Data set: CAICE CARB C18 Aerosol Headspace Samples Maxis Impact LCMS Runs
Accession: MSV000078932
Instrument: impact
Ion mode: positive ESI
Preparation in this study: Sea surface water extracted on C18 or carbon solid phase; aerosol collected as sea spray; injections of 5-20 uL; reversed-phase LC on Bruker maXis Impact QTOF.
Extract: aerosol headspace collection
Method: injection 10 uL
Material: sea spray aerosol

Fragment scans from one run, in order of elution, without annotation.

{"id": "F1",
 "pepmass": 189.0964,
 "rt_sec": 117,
 "ions": [[159.0925, 1000], [160.0924, 210], [145.0770, 144], [131.0621, 139], [142.9560, 135], [132.0702, 120], [119.0584, 84], [173.0437, 78], [118.0488, 77], [146.0813, 77], [137.0564, 76], [128.1700, 74], [146.0207, 73], [161.9351, 71]]}

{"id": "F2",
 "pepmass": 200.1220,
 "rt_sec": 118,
 "ions": [[98.9750, 1000], [133.0777, 505], [119.0588, 257], [145.0787, 233], [171.0877, 230], [131.0606, 219], [140.0054, 198], [174.1030, 184], [169.9707, 171], [125.1153, 160], [92.0597, 155], [116.9773, 147], [129.0721, 147], [124.0210, 144]]}

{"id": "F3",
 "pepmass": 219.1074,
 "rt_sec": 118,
 "ions": [[173.1091, 1000], [201.1033, 603], [132.0672, 506], [144.0798, 443], [145.0756, 339], [131.0603, 270], [147.0914, 206], [98.9755, 175], [158.0858, 141], [119.0604, 120], [104.0511, 108], [156.0727, 98], [159.0904, 93], [174.1124, 85]]}

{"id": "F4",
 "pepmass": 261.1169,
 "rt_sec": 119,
 "ions": [[98.9740, 1000], [186.1126, 218], [132.0690, 207], [145.0766, 162], [126.9840, 153], [158.9952, 149], [177.0077, 149], [165.9939, 134], [131.0641, 132], [197.1156, 130], [189.0732, 127], [93.0565, 125], [170.0806, 121], [130.0453, 117]]}

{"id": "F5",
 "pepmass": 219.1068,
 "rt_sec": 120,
 "ions": [[173.1086, 1000], [144.0816, 771], [201.1045, 599], [132.0694, 563], [145.0835, 335], [143.0776, 300], [217.1370, 292], [133.0760, 243], [174.1102, 174], [119.0602, 167], [158.0854, 167], [117.0698, 161], [154.0627, 157], [131.0614, 155]]}

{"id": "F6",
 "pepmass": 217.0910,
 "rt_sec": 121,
 "ions": [[144.0807, 1000], [132.9588, 435], [173.1090, 323], [143.0733, 235], [142.9549, 206], [145.0844, 191], [201.1040, 190], [98.9758, 188], [132.0658, 186], [114.9475, 160], [150.9708, 148], [131.0611, 145], [131.9520, 119], [173.9841, 99]]}

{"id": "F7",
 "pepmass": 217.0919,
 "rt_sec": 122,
 "ions": [[144.0797, 1000], [98.9737, 407], [143.0712, 346], [173.1086, 302], [132.9580, 294], [132.0666, 215], [142.9555, 192], [201.1068, 182], [155.9723, 146], [157.0754, 143], [150.9658, 140], [131.0593, 130], [64.0656, 102], [119.0601, 97]]}

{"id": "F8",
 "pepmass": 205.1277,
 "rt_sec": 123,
 "ions": [[131.0610, 1000], [187.1233, 586], [145.0119, 529], [133.0760, 495], [132.0683, 405], [159.0883, 265], [119.0612, 214], [157.0770, 195], [188.1284, 168], [172.0990, 162], [156.0659, 159], [106.0665, 150], [114.9750, 137], [130.0681, 119]]}

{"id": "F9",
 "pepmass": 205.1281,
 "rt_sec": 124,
 "ions": [[131.0616, 1000], [132.0684, 967], [187.1222, 847], [133.0748, 772], [185.0766, 439], [134.0783, 389], [157.0765, 331], [119.0587, 289], [145.0741, 286], [146.0195, 264], [203.0774, 253], [158.0758, 244], [130.0666, 242], [163.0175, 178]]}

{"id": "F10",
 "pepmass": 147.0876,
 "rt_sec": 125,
 "ions": [[132.0682, 1000], [131.0614, 458], [133.0706, 146], [119.0596, 132]]}

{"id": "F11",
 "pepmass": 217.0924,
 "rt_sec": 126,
 "ions": [[132.9581, 1000], [142.9539, 902], [201.1023, 604], [98.9753, 465], [114.9463, 447], [144.0832, 423], [173.1080, 414], [159.0914, 364], [119.0600, 346], [150.9691, 257], [123.0773, 249], [87.9359, 186], [203.1368, 180], [145.0775, 169]]}

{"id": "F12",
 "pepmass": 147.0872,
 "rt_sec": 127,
 "ions": [[132.0689, 1000], [131.0604, 555], [119.0600, 143], [133.0719, 135], [134.0753, 43]]}

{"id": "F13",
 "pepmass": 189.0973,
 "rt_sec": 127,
 "ions": [[143.0606, 1000], [159.0943, 682], [171.0563, 664], [132.0706, 262], [132.9572, 217], [92.0492, 161], [131.0613, 143], [160.0940, 132], [143.0825, 122], [172.0616, 122], [118.0661, 115], [169.0232, 104], [130.0444, 99], [87.9378, 94]]}

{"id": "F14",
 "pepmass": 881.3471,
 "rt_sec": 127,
 "ions": [[269.1161, 1000], [415.1733, 389], [707.2869, 315], [270.1188, 261], [561.2250, 154], [416.1866, 129], [161.0759, 113], [163.0632, 86], [213.0848, 86], [111.0473, 84], [244.8969, 83], [157.0819, 81], [158.0865, 81], [672.9547, 79]]}

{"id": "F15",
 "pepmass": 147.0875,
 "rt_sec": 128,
 "ions": [[132.0681, 1000], [131.0610, 432], [133.0717, 99], [119.0595, 80], [104.0490, 52]]}

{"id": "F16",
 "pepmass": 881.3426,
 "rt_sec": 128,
 "ions": [[269.1140, 1000], [415.1714, 493], [561.2253, 406], [416.1720, 297], [708.2853, 172], [707.2850, 162], [611.1520, 159], [323.1401, 151], [112.0513, 146], [127.0379, 138], [270.1159, 138], [283.1546, 133], [163.0658, 130], [395.9795, 130]]}

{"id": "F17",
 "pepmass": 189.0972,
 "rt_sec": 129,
 "ions": [[159.0932, 1000], [143.0627, 751], [131.0583, 348], [171.0566, 291], [119.0585, 255], [132.0673, 187], [132.9582, 175], [173.1067, 171], [171.1014, 149], [161.1026, 130], [160.0877, 128], [145.0799, 126], [189.0992, 114], [155.1327, 110]]}

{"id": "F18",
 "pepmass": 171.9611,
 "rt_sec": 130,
 "ions": [[145.0770, 1000], [132.0670, 740], [131.0609, 213], [91.0532, 165], [132.9828, 140], [169.0755, 132], [142.9528, 127], [120.9904, 122], [152.9533, 122], [107.0849, 117], [151.0410, 117], [146.0847, 110], [137.0006, 107], [116.9366, 105]]}

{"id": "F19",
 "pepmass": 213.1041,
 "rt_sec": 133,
 "ions": [[132.9587, 1000], [142.9519, 355], [114.9471, 340], [155.9685, 301], [133.0802, 219], [168.0577, 217], [123.0811, 198], [90.9469, 191], [149.9663, 183], [124.9886, 178], [107.0849, 168], [173.9627, 166], [131.9509, 163], [150.9717, 148]]}

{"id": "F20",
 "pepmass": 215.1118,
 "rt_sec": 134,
 "ions": [[132.9575, 1000], [142.9530, 567], [150.9695, 367], [145.0767, 354], [173.1085, 330], [114.9477, 288], [171.0957, 212], [133.0766, 186], [131.0613, 169], [146.0819, 161], [120.0494, 156], [98.9719, 152], [105.0693, 151], [123.0767, 144]]}

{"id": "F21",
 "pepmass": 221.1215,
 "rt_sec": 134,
 "ions": [[145.0778, 1000], [132.0706, 166], [173.1085, 163], [161.0718, 129], [131.0611, 111], [130.0513, 88], [144.0691, 81], [201.0983, 81], [219.0535, 78], [98.9720, 71], [160.0601, 67], [157.0768, 65], [201.1333, 65], [120.0428, 55]]}

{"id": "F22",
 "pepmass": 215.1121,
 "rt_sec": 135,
 "ions": [[132.9591, 1000], [142.9545, 485], [173.1075, 451], [145.0780, 414], [114.9467, 379], [133.0786, 296], [131.0644, 273], [150.9686, 154], [132.0687, 140], [173.1327, 125], [119.0601, 119], [173.9618, 119], [158.9361, 116], [131.9495, 114]]}

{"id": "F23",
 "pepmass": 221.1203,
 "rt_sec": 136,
 "ions": [[145.0756, 1000], [159.0958, 384], [98.9734, 243], [173.1079, 224], [133.0717, 179], [131.0518, 136], [160.0974, 132], [131.0603, 126], [119.0904, 117], [148.0619, 117], [182.9924, 117], [67.0656, 115], [158.0827, 115], [149.0483, 113]]}

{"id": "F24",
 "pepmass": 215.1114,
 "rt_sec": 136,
 "ions": [[132.9585, 1000], [114.9480, 464], [173.1084, 416], [142.9539, 404], [150.9696, 323], [133.0746, 321], [132.0697, 314], [131.0640, 279], [98.9768, 192], [143.9530, 169], [119.0639, 157], [131.9451, 155], [145.0763, 146], [111.9846, 125]]}

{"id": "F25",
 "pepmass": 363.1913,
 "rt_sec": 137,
 "ions": [[273.1624, 1000], [255.1500, 940], [274.1619, 331], [256.1543, 207], [291.1691, 161], [213.1403, 113], [133.0794, 97], [275.1682, 96], [214.1456, 84], [197.1046, 78], [123.0810, 77], [274.2062, 69], [123.1059, 66], [158.8350, 66]]}

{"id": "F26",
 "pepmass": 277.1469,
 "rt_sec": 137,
 "ions": [[98.9736, 1000], [132.9588, 782], [231.1521, 601], [191.9715, 445], [232.1579, 416], [159.0952, 338], [114.9472, 334], [145.0760, 334], [119.0572, 286], [146.0836, 270], [173.9636, 260], [189.1088, 247], [149.9600, 211], [158.9359, 208]]}

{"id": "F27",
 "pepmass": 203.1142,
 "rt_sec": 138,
 "ions": [[133.0760, 1000], [132.0675, 602], [131.0602, 497], [145.0766, 335], [119.0577, 217], [92.0490, 197], [145.0052, 188], [134.0759, 177], [174.1108, 159], [147.0885, 152], [173.1085, 152], [156.0627, 139], [169.0223, 139], [123.9856, 134]]}

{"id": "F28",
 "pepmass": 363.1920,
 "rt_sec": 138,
 "ions": [[255.1514, 1000], [273.1611, 931], [256.1542, 195], [291.1703, 138], [274.1624, 122], [213.1391, 120], [183.0875, 96], [123.0785, 68], [197.1017, 67], [198.1189, 66], [133.0770, 66], [185.1038, 63], [173.1091, 62], [319.1628, 61]]}

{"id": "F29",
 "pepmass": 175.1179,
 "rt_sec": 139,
 "ions": [[132.0681, 1000], [131.0620, 347], [173.1077, 322], [145.0764, 214], [159.0916, 124], [133.0720, 123], [158.0855, 109], [119.0587, 91], [157.0762, 86], [160.0953, 83], [130.0654, 81], [98.9746, 81], [156.0835, 71], [117.0585, 54]]}

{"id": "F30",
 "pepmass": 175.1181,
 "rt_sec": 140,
 "ions": [[132.0688, 1000], [131.0612, 281], [145.0773, 204], [173.1082, 204], [158.0848, 142], [157.0800, 117], [119.0599, 112], [98.9764, 90], [117.0548, 88], [133.0710, 80], [159.0894, 69], [130.0662, 61], [104.0512, 49]]}

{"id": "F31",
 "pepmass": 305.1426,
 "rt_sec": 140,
 "ions": [[215.1187, 1000], [233.1294, 747], [187.1248, 430], [159.0925, 314], [139.9891, 204], [132.9622, 197], [261.1342, 164], [213.1024, 153], [208.9484, 146], [131.0627, 141], [133.0798, 139], [127.0469, 136], [112.0787, 134], [128.0823, 134]]}

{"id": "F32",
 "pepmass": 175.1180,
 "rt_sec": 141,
 "ions": [[132.0686, 1000], [131.0615, 282], [133.0747, 260], [173.1078, 248], [145.0762, 158], [98.9740, 127], [158.0824, 81], [157.0769, 75], [159.0900, 72], [156.0753, 67], [118.0568, 55], [119.0616, 55], [146.0810, 45], [134.0760, 42]]}

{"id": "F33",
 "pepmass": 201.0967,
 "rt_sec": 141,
 "ions": [[131.0614, 1000], [119.0617, 765], [98.9755, 646], [133.0760, 446], [159.0913, 340], [132.0688, 319], [145.0760, 298], [118.0555, 288], [99.9776, 274], [116.9850, 256], [123.0813, 256], [121.0662, 243], [92.0475, 216], [174.1031, 203]]}

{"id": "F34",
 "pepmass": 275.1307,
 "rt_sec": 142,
 "ions": [[257.1313, 1000], [187.0889, 358], [159.0932, 301], [132.9583, 295], [173.9608, 247], [150.9695, 215], [229.1351, 208], [259.1447, 198], [258.1326, 176], [191.9767, 152], [142.9513, 136], [241.1337, 136], [239.1235, 123], [90.9470, 102]]}

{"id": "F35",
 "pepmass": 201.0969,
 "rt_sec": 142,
 "ions": [[98.9748, 1000], [133.0758, 660], [119.0634, 295], [159.0898, 295], [132.0680, 268], [123.0811, 260], [158.0790, 212], [97.0610, 200], [131.0641, 190], [170.0849, 188], [145.0761, 181], [157.0741, 181], [173.1136, 171], [168.0758, 151]]}

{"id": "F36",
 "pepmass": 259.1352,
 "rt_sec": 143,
 "ions": [[98.9739, 1000], [145.0794, 616], [119.0565, 324], [243.1558, 315], [241.1344, 167], [225.1431, 156], [183.0986, 143], [141.0381, 141], [148.0934, 141], [131.9528, 136], [173.0072, 136], [158.9993, 134], [186.1238, 134], [147.0860, 125]]}

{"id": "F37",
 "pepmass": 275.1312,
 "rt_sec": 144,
 "ions": [[257.1296, 1000], [191.9727, 754], [132.9580, 586], [173.9607, 433], [187.0888, 377], [239.1191, 322], [171.0943, 295], [98.9735, 285], [159.0936, 269], [132.0701, 245], [257.1711, 245], [131.9559, 243], [133.0755, 222], [146.0789, 206]]}

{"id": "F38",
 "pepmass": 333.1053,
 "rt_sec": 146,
 "ions": [[275.1104, 1000], [243.1520, 665], [133.0780, 477], [173.0124, 403], [114.9473, 396], [143.0003, 383], [158.0915, 383], [96.0480, 369], [178.0391, 369], [203.1311, 362], [217.1126, 356], [198.0756, 349], [203.0794, 342], [299.1760, 342]]}

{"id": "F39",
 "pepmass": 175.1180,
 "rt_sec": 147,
 "ions": [[132.0688, 1000], [145.0770, 656], [146.0837, 437], [131.0600, 347], [173.1059, 169], [119.0606, 125], [158.0834, 124], [133.0728, 99], [159.0903, 98], [98.9731, 69], [135.0897, 58], [147.0856, 51], [129.0647, 50], [118.0520, 42]]}

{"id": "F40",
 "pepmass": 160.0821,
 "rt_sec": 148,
 "ions": [[132.0682, 1000], [143.0626, 817], [131.0592, 461], [145.0802, 316], [130.0408, 261], [98.9715, 221], [119.0591, 206], [146.0815, 153], [147.0932, 153], [117.9581, 138], [102.0331, 130], [116.0484, 130], [131.0032, 130], [134.0737, 130]]}

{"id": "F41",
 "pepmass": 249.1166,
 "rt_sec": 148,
 "ions": [[213.1030, 1000], [158.0846, 978], [185.1069, 691], [171.0935, 512], [231.1124, 333], [132.0666, 320], [157.0753, 294], [156.0680, 248], [175.1244, 248], [195.0940, 201], [131.0592, 189], [170.0866, 185], [119.0611, 171], [159.0901, 171]]}

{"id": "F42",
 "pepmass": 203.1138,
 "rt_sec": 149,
 "ions": [[173.1070, 1000], [119.0590, 957], [145.0753, 910], [132.0681, 776], [133.0769, 760], [131.0591, 702], [185.1062, 610], [158.0868, 419], [157.0779, 336], [187.1239, 331], [169.0840, 281], [174.1063, 264], [104.0518, 241], [156.0708, 231]]}

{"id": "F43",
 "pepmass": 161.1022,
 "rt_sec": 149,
 "ions": [[132.0695, 1000], [131.0585, 448], [143.0629, 424], [119.0592, 160], [133.0717, 133], [145.0772, 133], [146.0824, 133], [130.0382, 132], [159.0945, 107], [45.9453, 102], [88.0198, 102], [131.0847, 93], [146.0216, 91], [91.0531, 88]]}

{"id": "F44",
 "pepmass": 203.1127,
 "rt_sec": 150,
 "ions": [[119.0599, 1000], [173.1080, 896], [132.0689, 671], [158.0832, 479], [157.0760, 364], [133.0762, 328], [131.0609, 318], [118.0531, 194], [185.0708, 191], [145.0776, 184], [156.0695, 184], [174.1099, 166], [185.1063, 152], [187.1249, 139]]}

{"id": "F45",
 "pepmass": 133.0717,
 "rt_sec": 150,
 "ions": [[92.0509, 1000], [118.0528, 744], [57.0080, 465], [118.9668, 395], [107.0576, 388], [131.0626, 357], [123.1170, 318], [103.0432, 302], [117.0485, 287], [93.0642, 240]]}

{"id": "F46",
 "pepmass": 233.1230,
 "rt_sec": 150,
 "ions": [[203.1186, 1000], [145.0761, 859], [131.0605, 767], [185.1076, 745], [187.0875, 565], [132.0680, 538], [173.1095, 515], [158.0830, 353], [183.0937, 318], [157.0746, 274], [173.0716, 268], [172.0990, 237], [146.0851, 191], [175.1253, 188]]}

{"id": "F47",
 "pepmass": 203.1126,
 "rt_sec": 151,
 "ions": [[173.1086, 1000], [157.0778, 603], [158.0829, 466], [119.0610, 408], [131.0598, 218], [145.0743, 181], [132.0679, 155], [133.0765, 150], [156.0687, 136], [185.0735, 125], [159.0915, 106], [174.1098, 96], [92.0502, 80], [130.0652, 71]]}

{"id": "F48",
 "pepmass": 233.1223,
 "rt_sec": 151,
 "ions": [[173.1077, 1000], [185.1083, 984], [203.1189, 952], [132.0684, 803], [131.0609, 745], [187.0880, 736], [145.0770, 730], [170.0846, 455], [183.0921, 311], [133.0760, 296], [157.0743, 294], [169.0774, 232], [172.0979, 221], [202.1119, 218]]}

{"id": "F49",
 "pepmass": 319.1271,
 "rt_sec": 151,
 "ions": [[261.1313, 1000], [231.1142, 310], [185.1077, 292], [249.1207, 176], [217.0976, 169], [186.1081, 153], [274.9763, 145], [131.0656, 141], [232.1153, 126], [133.0710, 125], [139.0104, 110], [183.0934, 110], [213.0982, 103], [229.1565, 103]]}

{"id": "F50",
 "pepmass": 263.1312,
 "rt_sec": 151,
 "ions": [[217.1346, 1000], [133.0760, 257], [149.1084, 172], [159.0914, 168], [199.1228, 146], [145.0734, 137], [218.1384, 98], [225.1380, 76], [132.0682, 64], [169.0843, 59], [227.1219, 58], [187.0871, 55], [203.1048, 54], [245.1293, 54]]}

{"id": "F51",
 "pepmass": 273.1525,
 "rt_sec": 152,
 "ions": [[133.0763, 1000], [145.0761, 253], [132.9582, 92], [111.0782, 89], [146.0810, 88], [161.1056, 82], [255.1488, 76], [131.0604, 70], [211.1220, 69], [132.0673, 65], [123.0802, 64], [134.0799, 60], [257.1312, 50], [183.0947, 49]]}

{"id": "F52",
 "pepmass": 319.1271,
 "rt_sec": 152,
 "ions": [[261.1321, 1000], [213.1021, 979], [231.1146, 882], [185.1109, 820], [249.1235, 535], [301.1613, 477], [214.0999, 393], [262.1387, 389], [132.0637, 364], [159.0530, 351], [249.1611, 347], [231.1460, 326], [283.0509, 289], [239.0473, 280]]}

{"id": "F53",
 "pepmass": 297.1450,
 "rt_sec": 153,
 "ions": [[131.0606, 1000], [132.0663, 128], [280.1102, 101], [295.1309, 101], [174.9559, 89], [186.0990, 86], [261.1307, 85], [132.9574, 76], [145.0837, 75], [249.0656, 74], [194.0187, 72], [104.0447, 71], [152.1083, 71], [155.0355, 71]]}

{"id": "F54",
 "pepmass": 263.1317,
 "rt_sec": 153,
 "ions": [[217.1347, 1000], [133.0758, 514], [149.1082, 451], [225.1406, 361], [218.1357, 270], [159.0907, 222], [163.0723, 209], [169.0872, 200], [127.0569, 136], [131.0634, 135], [245.1317, 130], [93.0579, 127], [210.1212, 121], [201.1416, 119]]}

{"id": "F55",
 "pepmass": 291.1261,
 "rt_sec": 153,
 "ions": [[203.1197, 1000], [145.0771, 268], [204.1219, 128], [146.0828, 62], [231.1142, 49]]}

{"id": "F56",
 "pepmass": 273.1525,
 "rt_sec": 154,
 "ions": [[133.0756, 1000], [119.0611, 396], [145.0755, 365], [257.1641, 281], [173.9615, 268], [257.1291, 230], [211.1235, 219], [132.9595, 214], [191.9722, 203], [132.0683, 198], [158.9392, 191], [199.1264, 189], [255.1509, 183], [150.9701, 182]]}

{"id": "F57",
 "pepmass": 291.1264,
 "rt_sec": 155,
 "ions": [[203.1195, 1000], [145.0770, 305], [204.1224, 108], [255.1493, 104], [146.0817, 70], [231.1152, 58], [273.1617, 48]]}

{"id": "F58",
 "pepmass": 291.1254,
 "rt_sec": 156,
 "ions": [[255.1503, 1000], [203.1193, 846], [273.1602, 663], [145.0770, 430], [256.1525, 307], [213.1387, 252], [183.0930, 183], [197.1077, 162], [131.0604, 149], [204.1233, 130], [123.0801, 129], [132.0692, 121], [119.0609, 97], [173.9634, 89]]}

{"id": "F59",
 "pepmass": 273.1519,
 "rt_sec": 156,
 "ions": [[255.1478, 1000], [145.0766, 482], [257.1287, 442], [119.0607, 439], [257.1607, 422], [131.0598, 382], [198.1127, 351], [196.0969, 313], [191.9708, 288], [239.1539, 282], [211.1193, 276], [182.0824, 265], [173.9603, 262], [239.1182, 259]]}

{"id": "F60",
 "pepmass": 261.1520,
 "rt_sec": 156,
 "ions": [[149.1069, 1000], [225.1398, 900], [170.0868, 675], [98.9741, 577], [185.1086, 543], [159.0915, 498], [133.0741, 416], [169.0822, 352], [173.1082, 325], [150.1093, 311], [183.0905, 243], [113.0598, 236], [203.1161, 218], [227.1144, 200]]}

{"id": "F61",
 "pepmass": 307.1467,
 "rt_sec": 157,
 "ions": [[189.1027, 1000], [145.0761, 758], [118.0521, 624], [217.1334, 412], [176.0938, 302], [161.0718, 239], [287.1791, 195], [163.0881, 174], [269.1662, 159], [146.0806, 148], [162.0762, 121], [119.0569, 121], [159.0923, 113], [190.0994, 93]]}

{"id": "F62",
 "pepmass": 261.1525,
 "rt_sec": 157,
 "ions": [[149.1071, 1000], [98.9742, 854], [172.0988, 554], [210.1183, 552], [173.1095, 414], [185.1097, 385], [225.1411, 373], [169.0884, 371], [159.0940, 329], [145.0772, 320], [133.0748, 318], [132.0712, 314], [119.0593, 272], [213.1008, 268]]}

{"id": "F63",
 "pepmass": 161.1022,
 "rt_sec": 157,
 "ions": [[132.0678, 1000], [145.0785, 347], [131.0590, 254], [120.0600, 174], [119.0593, 118], [97.1070, 115], [145.0531, 109], [133.0654, 107], [53.9299, 105], [94.9749, 103], [123.0770, 99], [70.9976, 95], [133.0836, 95], [139.0304, 95]]}

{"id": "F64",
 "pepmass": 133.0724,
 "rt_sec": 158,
 "ions": [[133.0763, 1000], [92.0480, 231], [131.0574, 121], [118.0564, 109], [78.0466, 75], [48.0738, 63], [99.0411, 56], [128.9636, 56], [93.0527, 53], [61.9566, 49], [103.9208, 45], [120.0776, 33]]}

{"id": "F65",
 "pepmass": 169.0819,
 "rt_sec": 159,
 "ions": [[123.0805, 1000], [133.0797, 312], [109.0644, 257], [119.0613, 214], [131.0621, 191], [95.0836, 167], [147.0577, 164], [145.0754, 160], [105.0686, 132], [159.0480, 112], [47.0451, 108], [108.0635, 106], [107.0559, 102], [162.0388, 102]]}

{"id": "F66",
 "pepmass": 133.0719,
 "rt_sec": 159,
 "ions": [[133.0756, 1000], [118.0532, 197], [131.0604, 142], [92.0489, 129], [117.0520, 54], [94.0548, 51], [114.0090, 51], [130.9018, 48], [93.0516, 45], [66.0677, 41], [123.0794, 39], [130.0499, 39], [130.8381, 38], [108.0646, 35]]}

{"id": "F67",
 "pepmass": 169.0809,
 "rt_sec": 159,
 "ions": [[123.0797, 1000], [133.0745, 335], [119.0594, 260], [129.0453, 235], [132.0680, 211], [109.0643, 207], [145.0718, 164], [134.0745, 158], [152.0274, 140], [138.0383, 114], [134.0213, 112], [91.0550, 105], [130.0480, 103], [104.0567, 101]]}

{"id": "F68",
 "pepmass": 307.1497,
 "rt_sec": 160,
 "ions": [[269.1664, 1000], [287.1761, 706], [189.1043, 432], [159.0932, 393], [173.1053, 381], [201.1010, 379], [243.1484, 377], [233.1310, 349], [146.0840, 308], [270.1678, 308], [118.0534, 294], [145.0761, 239], [241.1364, 234], [217.1341, 230]]}

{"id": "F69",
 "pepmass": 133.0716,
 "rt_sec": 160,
 "ions": [[131.0607, 1000], [92.0484, 698], [118.0511, 372], [104.0504, 260], [120.0841, 260], [91.9071, 219], [117.0591, 207], [95.1301, 182], [113.1336, 178], [77.0204, 165], [130.0476, 136], [60.9603, 132], [91.0398, 128], [93.0526, 103]]}

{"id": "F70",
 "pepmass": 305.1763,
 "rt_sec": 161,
 "ions": [[269.1647, 1000], [287.1782, 535], [159.0908, 281], [145.0797, 220], [189.1012, 198], [123.0818, 171], [146.0831, 168], [147.0925, 167], [217.1371, 154], [270.1700, 137], [197.1086, 123], [243.1495, 118], [288.1788, 118], [175.1279, 117]]}

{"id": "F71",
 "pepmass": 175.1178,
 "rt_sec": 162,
 "ions": [[132.0683, 1000], [131.0611, 239], [133.0736, 117], [145.0770, 71], [129.0443, 56]]}

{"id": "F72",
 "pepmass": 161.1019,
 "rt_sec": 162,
 "ions": [[119.0600, 1000], [131.0609, 477], [132.0674, 390], [145.0760, 170], [120.0627, 147], [118.0560, 107], [157.0754, 104], [92.0455, 86], [125.0596, 72], [156.0701, 70], [132.0098, 66], [136.0710, 64], [77.9008, 63], [97.0816, 62]]}

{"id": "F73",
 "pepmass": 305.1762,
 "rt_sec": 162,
 "ions": [[287.1761, 1000], [243.1533, 949], [269.1664, 913], [197.1043, 425], [133.0745, 406], [159.0899, 375], [147.0909, 357], [132.0691, 343], [287.1276, 326], [185.1058, 304], [146.0838, 300], [270.1660, 295], [217.1286, 290], [215.1166, 275]]}

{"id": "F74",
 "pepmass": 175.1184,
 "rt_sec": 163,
 "ions": [[132.0692, 1000], [131.0612, 354], [133.0741, 161], [145.0775, 61], [119.0593, 50]]}

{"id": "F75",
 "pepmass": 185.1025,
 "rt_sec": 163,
 "ions": [[169.0762, 1000], [170.0840, 834], [157.0757, 195], [143.0610, 181], [144.0675, 163], [129.0443, 135], [123.0773, 120], [183.0901, 111], [117.0527, 98], [145.0784, 90], [132.0681, 88], [171.0879, 86], [168.0690, 80], [109.0695, 67]]}

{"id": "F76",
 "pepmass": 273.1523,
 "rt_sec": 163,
 "ions": [[171.0932, 1000], [229.1362, 877], [255.1500, 307], [145.0766, 247], [185.1077, 216], [133.0767, 190], [186.1151, 182], [172.0948, 155], [213.1404, 130], [187.1237, 115], [132.0681, 107], [183.0915, 106], [159.0961, 99], [131.0614, 87]]}

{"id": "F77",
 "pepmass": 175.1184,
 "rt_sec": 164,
 "ions": [[132.0678, 1000], [131.0608, 418], [145.0762, 185], [133.0723, 117], [159.0919, 67], [158.0861, 54], [146.0823, 51], [129.0437, 48], [119.0592, 45]]}

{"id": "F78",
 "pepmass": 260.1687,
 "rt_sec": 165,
 "ions": [[243.1491, 1000], [98.9738, 774], [159.0915, 573], [215.1552, 447], [145.0757, 390], [132.0681, 379], [119.0616, 305], [131.0593, 298], [171.0923, 250], [133.0744, 216], [160.0992, 208], [189.1014, 189], [244.1553, 176], [146.0869, 154]]}

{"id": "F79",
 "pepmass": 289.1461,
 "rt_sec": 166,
 "ions": [[271.1451, 1000], [201.1034, 428], [243.1490, 417], [173.1081, 416], [159.0938, 200], [244.1569, 162], [272.1476, 137], [231.1165, 136], [132.0679, 133], [219.1131, 133], [273.1576, 106], [185.1086, 98], [133.0797, 94], [217.0987, 87]]}

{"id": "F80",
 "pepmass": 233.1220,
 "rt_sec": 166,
 "ions": [[187.1234, 1000], [145.0744, 917], [132.0692, 783], [231.1496, 701], [131.0603, 639], [157.0768, 545], [215.1197, 508], [119.0601, 500], [171.0910, 471], [173.1049, 401], [161.1078, 390], [188.1267, 348], [170.0880, 334], [199.0872, 323]]}

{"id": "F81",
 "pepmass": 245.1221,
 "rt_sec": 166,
 "ions": [[199.1245, 1000], [132.0680, 808], [131.0603, 501], [227.1185, 422], [170.0831, 161], [145.0761, 149], [133.0732, 120], [183.0931, 119], [185.1084, 114], [171.0928, 109], [184.0978, 104], [169.0764, 104], [200.1267, 90], [175.1265, 89]]}

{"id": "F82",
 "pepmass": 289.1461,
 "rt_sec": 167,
 "ions": [[271.1440, 1000], [243.1515, 487], [159.0925, 452], [173.1100, 441], [201.1032, 310], [172.0979, 238], [255.1507, 231], [171.0939, 223], [145.0782, 208], [131.0611, 204], [132.0678, 183], [133.0721, 182], [253.1352, 179], [272.1491, 173]]}

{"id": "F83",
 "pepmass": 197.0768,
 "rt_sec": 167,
 "ions": [[143.0596, 1000], [129.0452, 855], [170.0727, 788], [139.0780, 605], [98.9736, 431], [130.0418, 370], [171.0941, 315], [102.0333, 309], [131.0539, 264], [161.0699, 231], [145.0767, 196], [173.0752, 193], [91.0531, 190], [120.0951, 183]]}

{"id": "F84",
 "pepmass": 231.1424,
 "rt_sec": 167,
 "ions": [[131.0597, 1000], [185.1099, 947], [161.1095, 730], [132.0668, 658], [211.1274, 580], [132.9592, 576], [145.0758, 520], [146.0844, 505], [187.1213, 502], [169.0768, 431], [119.0578, 424], [229.1325, 377], [167.9951, 359], [181.0851, 335]]}

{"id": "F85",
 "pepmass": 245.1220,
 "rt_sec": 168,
 "ions": [[199.1237, 1000], [131.0607, 630], [132.0685, 600], [227.1210, 363], [170.0841, 204], [183.0914, 203], [184.1008, 197], [200.1283, 141], [133.0759, 123], [185.1089, 119], [209.1086, 118], [169.0780, 107], [145.0755, 96], [171.0909, 77]]}

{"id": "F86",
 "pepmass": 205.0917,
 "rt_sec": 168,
 "ions": [[145.0760, 1000], [133.0761, 796], [159.0929, 251], [146.0827, 250], [131.0602, 221], [187.0879, 166], [132.0681, 153], [118.0620, 101], [134.0813, 89], [119.0570, 74], [128.0506, 63], [173.1117, 44]]}

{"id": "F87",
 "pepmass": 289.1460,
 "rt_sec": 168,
 "ions": [[203.1191, 1000], [145.0760, 302], [204.1216, 143], [146.0814, 125], [271.1417, 78], [231.1135, 77], [185.1108, 65], [253.1335, 62], [131.0618, 55], [133.0774, 52], [255.1535, 46]]}

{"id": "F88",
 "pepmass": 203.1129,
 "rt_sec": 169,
 "ions": [[145.0768, 1000], [133.0764, 614], [131.0605, 448], [146.0823, 290], [132.0693, 207], [159.0901, 168], [187.0867, 149], [119.0614, 145], [175.0877, 141], [92.0475, 132], [173.1093, 98], [146.9557, 77], [169.0766, 64], [174.0997, 64]]}

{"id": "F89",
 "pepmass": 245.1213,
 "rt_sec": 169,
 "ions": [[199.1240, 1000], [227.1193, 942], [131.0584, 667], [132.0680, 605], [145.0772, 429], [171.0930, 353], [228.1202, 329], [185.1086, 309], [183.0968, 236], [170.0842, 229], [200.1297, 216], [201.1398, 204], [187.1193, 198], [143.0562, 187]]}

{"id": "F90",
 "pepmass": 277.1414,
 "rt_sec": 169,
 "ions": [[145.0766, 1000], [159.0926, 283], [133.0766, 208], [146.0807, 105], [119.0609, 70], [231.1516, 55]]}

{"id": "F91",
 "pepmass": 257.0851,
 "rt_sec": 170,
 "ions": [[119.0603, 1000], [139.0386, 671], [132.9578, 207], [145.0761, 185], [98.9739, 121], [111.0417, 103], [142.9521, 94], [133.0750, 91], [120.0636, 73], [173.9635, 70], [150.9641, 67], [255.1511, 64], [114.9479, 55], [97.0282, 52]]}
